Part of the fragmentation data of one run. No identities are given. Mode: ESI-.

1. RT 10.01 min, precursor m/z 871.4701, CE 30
strong (>30%): 707.9341 266.8619 560.6064 500.6766 475.3667 128.8583 84.0826

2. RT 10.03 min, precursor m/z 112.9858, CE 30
strong (>30%): 67.8960 97.4398
medium (5-30%): 58.2499 65.1465

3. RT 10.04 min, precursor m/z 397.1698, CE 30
strong (>30%): 397.1693
weak (<5%): 353.2337

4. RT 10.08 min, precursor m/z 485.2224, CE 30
strong (>30%): 485.2239 96.9601
medium (5-30%): 331.1911 67.9452 61.9884
weak (<5%): 53.9159 212.0237 172.1764 137.0217 61.0828 59.9260

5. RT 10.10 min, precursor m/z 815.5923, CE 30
strong (>30%): 407.2803
medium (5-30%): 408.2838

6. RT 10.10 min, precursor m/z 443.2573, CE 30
strong (>30%): 407.2803 443.2628
medium (5-30%): 272.3275 105.0326

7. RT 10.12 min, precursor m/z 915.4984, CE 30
strong (>30%): 772.0281 869.5330 271.1320 521.5127 725.1282 344.0978 183.0746 328.0901 111.1008 650.0938 79.0916

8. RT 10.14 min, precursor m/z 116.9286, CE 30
strong (>30%): 68.1284 97.4379 68.1325 51.2229
medium (5-30%): 85.3486 82.4439

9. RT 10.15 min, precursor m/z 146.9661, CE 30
strong (>30%): 61.9884
medium (5-30%): 102.9488

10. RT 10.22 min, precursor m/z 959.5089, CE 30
strong (>30%): 70.6172 567.7125 533.6788 634.0276 191.6449 128.7053 71.1219 134.2140

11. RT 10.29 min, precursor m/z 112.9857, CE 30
strong (>30%): 80.5105 87.5774 98.9166 97.5948 77.8659 51.5587

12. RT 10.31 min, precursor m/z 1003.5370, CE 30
strong (>30%): 841.6053 447.0996 227.0159 499.2994 137.0006 493.1442

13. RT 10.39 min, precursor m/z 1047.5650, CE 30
strong (>30%): 980.4024 772.4373 625.1811 429.1241 640.8392 226.0429 219.9343 134.0580 88.9167 89.9206

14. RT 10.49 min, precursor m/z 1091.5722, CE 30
strong (>30%): 1091.5884 141.9614 407.0095 107.1457 88.0537

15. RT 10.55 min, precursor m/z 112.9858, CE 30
strong (>30%): 75.9060 73.0914 89.0812 54.9493 107.0623 96.0209 77.0330 78.8953 98.8728 106.8817 75.0416 69.9828 50.9652 55.9025

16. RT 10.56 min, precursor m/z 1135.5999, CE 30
strong (>30%): 772.3807 351.3791 430.7722 303.3033 387.4722

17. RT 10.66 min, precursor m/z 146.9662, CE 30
strong (>30%): 61.9885
medium (5-30%): 102.9488 87.9253
weak (<5%): 123.9466

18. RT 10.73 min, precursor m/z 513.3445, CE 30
strong (>30%): 513.3494 467.3392 124.0074
medium (5-30%): 166.0179 96.9600 407.0710 232.8024 134.9144 69.0950

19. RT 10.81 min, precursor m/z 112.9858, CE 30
strong (>30%): 85.9045 97.4402 52.1578 72.0717 83.8559 56.8106 77.8796

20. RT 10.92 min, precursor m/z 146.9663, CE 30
strong (>30%): 61.9884
medium (5-30%): 102.9489 67.9455 87.9253
weak (<5%): 67.9416 123.9455 90.9339 58.9588

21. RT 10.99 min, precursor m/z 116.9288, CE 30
strong (>30%): 103.4682 70.6167 82.7329 107.2114 66.9547 94.5852

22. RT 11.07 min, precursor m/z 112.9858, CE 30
strong (>30%): 70.4218 92.4334 54.6064

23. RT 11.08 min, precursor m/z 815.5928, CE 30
strong (>30%): 407.2806
medium (5-30%): 408.2838
weak (<5%): 815.5922

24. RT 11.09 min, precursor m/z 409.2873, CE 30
strong (>30%): 409.2867
weak (<5%): 345.2719 365.2978 327.2613 347.2863 391.2767 373.2667 329.2774 343.2614 363.2870

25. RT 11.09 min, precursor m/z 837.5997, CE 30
strong (>30%): 837.5993 407.2808
medium (5-30%): 408.2843 93.0649
weak (<5%): 427.2461 447.2748 429.2636 363.2909

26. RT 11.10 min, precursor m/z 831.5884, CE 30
strong (>30%): 423.2756 407.2805
medium (5-30%): 424.2791 408.2838
weak (<5%): 831.5861

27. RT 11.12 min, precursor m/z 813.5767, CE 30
strong (>30%): 405.2648
medium (5-30%): 407.2805 406.2681
weak (<5%): 408.2838 361.2754

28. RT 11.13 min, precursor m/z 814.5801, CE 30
strong (>30%): 407.2805

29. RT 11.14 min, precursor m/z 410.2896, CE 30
strong (>30%): 410.2896
weak (<5%): 68.0368 346.2748 366.3014 364.2923 328.2654 344.2653 326.2562 348.2887

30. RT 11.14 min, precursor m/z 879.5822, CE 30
strong (>30%): 471.2424
medium (5-30%): 96.9601 472.2459
weak (<5%): 67.9138

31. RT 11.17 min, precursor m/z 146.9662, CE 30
strong (>30%): 61.9884
medium (5-30%): 102.9488 87.9254 123.9463
weak (<5%): 146.9671 84.8818 79.1062

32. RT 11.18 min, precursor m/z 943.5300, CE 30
strong (>30%): 471.2425
medium (5-30%): 96.9601 472.2452 67.9714
weak (<5%): 551.2006

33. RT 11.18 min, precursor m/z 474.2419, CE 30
strong (>30%): 474.2455
medium (5-30%): 98.9559 407.2805 96.9601 98.9642
weak (<5%): 61.9884 343.2607 97.9596 286.9247

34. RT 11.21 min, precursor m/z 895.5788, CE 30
strong (>30%): 487.2379
medium (5-30%): 488.2408 96.9602
weak (<5%): 471.2449

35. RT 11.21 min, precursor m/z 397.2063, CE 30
strong (>30%): 397.2061 96.9601
weak (<5%): 68.6625

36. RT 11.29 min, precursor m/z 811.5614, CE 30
strong (>30%): 405.2649
medium (5-30%): 406.2680

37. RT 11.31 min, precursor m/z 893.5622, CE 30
strong (>30%): 487.2384
medium (5-30%): 488.2419 96.9603 772.7315 64.8831

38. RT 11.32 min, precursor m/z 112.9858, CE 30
strong (>30%): 68.1668 97.4364
medium (5-30%): 97.4425 99.5828

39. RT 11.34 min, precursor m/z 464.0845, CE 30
strong (>30%): 61.9884
medium (5-30%): 67.9841 96.9603 67.9882 401.0893
weak (<5%): 420.1971 388.8429 228.0837 121.0295 61.0395 80.9905

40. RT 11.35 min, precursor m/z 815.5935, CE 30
strong (>30%): 407.2804
medium (5-30%): 408.2824
weak (<5%): 324.6878 361.2747 775.2788 581.7345 754.1267 708.0380 765.3447 99.9688

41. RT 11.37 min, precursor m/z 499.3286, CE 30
strong (>30%): 499.3304
medium (5-30%): 68.1618 453.3229 97.4408 68.1578 55.4831 492.6253
weak (<5%): 167.3018 81.5858 94.2873 57.6690 70.3998 55.7476

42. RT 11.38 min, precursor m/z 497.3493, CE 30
strong (>30%): 497.3497 67.9273
medium (5-30%): 89.0247 383.1558 238.8696 372.3404 305.7974

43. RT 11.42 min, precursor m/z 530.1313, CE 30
strong (>30%): 84.0092
medium (5-30%): 61.9884 79.9575 96.9600 346.1719 383.7015 235.0233 102.8813

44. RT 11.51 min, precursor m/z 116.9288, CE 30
strong (>30%): 50.4713 104.6193 86.5482 90.0866 105.1022

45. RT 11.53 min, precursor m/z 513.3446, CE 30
strong (>30%): 96.9601 513.3470
medium (5-30%): 57.0345 467.3389
weak (<5%): 120.0127 174.0866

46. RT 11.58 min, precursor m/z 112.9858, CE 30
strong (>30%): 69.5352 97.4417 87.4687 67.3588 105.3263 80.9443 75.3452 68.1310 71.1454

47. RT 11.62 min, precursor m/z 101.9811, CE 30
strong (>30%): 52.6991 97.4413 76.2604

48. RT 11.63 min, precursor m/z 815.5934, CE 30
strong (>30%): 407.2809
medium (5-30%): 408.2843
weak (<5%): 815.5931

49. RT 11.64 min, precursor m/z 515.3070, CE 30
strong (>30%): 515.3055
medium (5-30%): 96.9602
weak (<5%): 120.0127 98.9560 448.2770 430.2676 61.9884 53.9001 381.0638 231.0993 69.0487 161.2076

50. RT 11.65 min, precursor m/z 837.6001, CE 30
strong (>30%): 837.5994 407.2808
medium (5-30%): 408.2841
weak (<5%): 93.0657 447.2721 93.0593 343.2651 363.2927 772.7552

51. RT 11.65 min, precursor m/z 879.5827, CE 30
strong (>30%): 471.2438
medium (5-30%): 68.0476 96.9602 68.0436 472.2456 772.8251
weak (<5%): 276.1511 307.3830

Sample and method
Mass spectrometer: Thermo Scientific Q Exactive Plus
